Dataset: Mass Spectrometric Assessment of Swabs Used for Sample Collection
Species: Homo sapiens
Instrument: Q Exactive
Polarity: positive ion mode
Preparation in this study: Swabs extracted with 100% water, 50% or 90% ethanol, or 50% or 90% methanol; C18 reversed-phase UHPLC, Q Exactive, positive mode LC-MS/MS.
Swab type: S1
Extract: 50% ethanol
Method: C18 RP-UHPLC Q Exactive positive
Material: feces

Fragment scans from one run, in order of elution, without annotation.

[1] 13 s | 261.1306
mass/charge          RelativeIntensity
84.0808              41
261.1313             1000

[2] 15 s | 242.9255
mass/charge          RelativeIntensity
62.9822              395
88.9975              169
90.9768              44
106.9507             336
107.9666             56
116.9923             122
123.0531             22
132.9873             153
152.0708             25
153.1022             346
167.0818             23
183.1130             247
196.1084             68
198.9649             1000
218.9839             57
219.9848             22
224.9453             43
225.1234             27

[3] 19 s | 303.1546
mass/charge          RelativeIntensity
70.0654              283
72.0812              221
81.0341              71
84.0447              68
84.0812              133
86.0605              62
87.0447              60
100.0761             54
116.0708             55
129.1028             140
130.0502             63
140.0706             442
164.0708             234
175.0458             67
175.1199             73
213.1234             324
285.1465             149
303.1573             1000

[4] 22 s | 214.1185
mass/charge          RelativeIntensity
55.0548              132
70.0655              508
72.0812              139
82.0653              661
86.0965              93
87.0442              76
101.0598             118
114.0663             262
115.0503             80
116.0709             82
127.0863             73
150.1029             100
152.0705             108
168.1136             126
169.0972             88
182.0925             97
196.1087             568
214.1207             1000

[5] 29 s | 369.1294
mass/charge          RelativeIntensity
110.0713             26
136.0759             62
156.0764             19
173.0786             146
199.0943             100
207.0542             18
217.1049             367
219.0412             24
235.0344             106
261.1044             29
261.1309             601
262.1345             25
263.0658             65
275.1102             75
279.0602             250
307.0919             129
351.1131             67
369.1259             1000

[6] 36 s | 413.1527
mass/charge          RelativeIntensity
53.0708              19
60.0022              20
70.0657              28
86.8962              20
119.8979             23
182.1292             26
199.0935             35
217.1051             119
243.1206             143
261.1310             489
263.0659             43
279.0602             103
305.1565             371
307.0901             40
351.1164             91
395.1373             48
413.1499             1000

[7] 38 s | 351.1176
mass/charge          RelativeIntensity
70.0655              22
72.0809              34
87.9453              21
101.0586             21
120.0807             32
136.0760             55
226.9123             24
261.1308             1000
262.1329             29
351.1186             542

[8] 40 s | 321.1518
mass/charge          RelativeIntensity
57.0297              23
84.9450              23
93.0021              24
125.9621             28
188.0704             91
189.9197             30
205.0166             35
274.0144             27
321.1515             1000

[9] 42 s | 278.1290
mass/charge          RelativeIntensity
231.0768             200
232.0799             60
233.0897             32
259.1154             1000
260.1187             211
278.1297             156

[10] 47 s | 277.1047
mass/charge          RelativeIntensity
56.9652              52
100.9908             37
103.0577             22
119.0016             88
137.0121             25
145.0167             40
163.0280             291
181.0387             49
189.0434             105
207.0542             278
231.0765             115
232.0869             52
233.0697             230
245.0997             33
251.0798             143
259.1153             704
260.1195             33
277.1009             1000

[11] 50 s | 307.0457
mass/charge          RelativeIntensity
116.9633             63
130.9787             20
134.9739             48
148.9899             74
179.0003             182
192.0082             57
193.0160             190
205.0159             266
219.0317             208
222.0184             91
235.9983             50
247.0253             31
249.0421             1000
250.0450             54
261.0412             42
263.0569             73
307.0474             500

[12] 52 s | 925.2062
mass/charge          RelativeIntensity
275.1110             140
297.0920             1000
298.0962             183
379.0234             32
541.5745             34
629.2573             43
774.8541             39
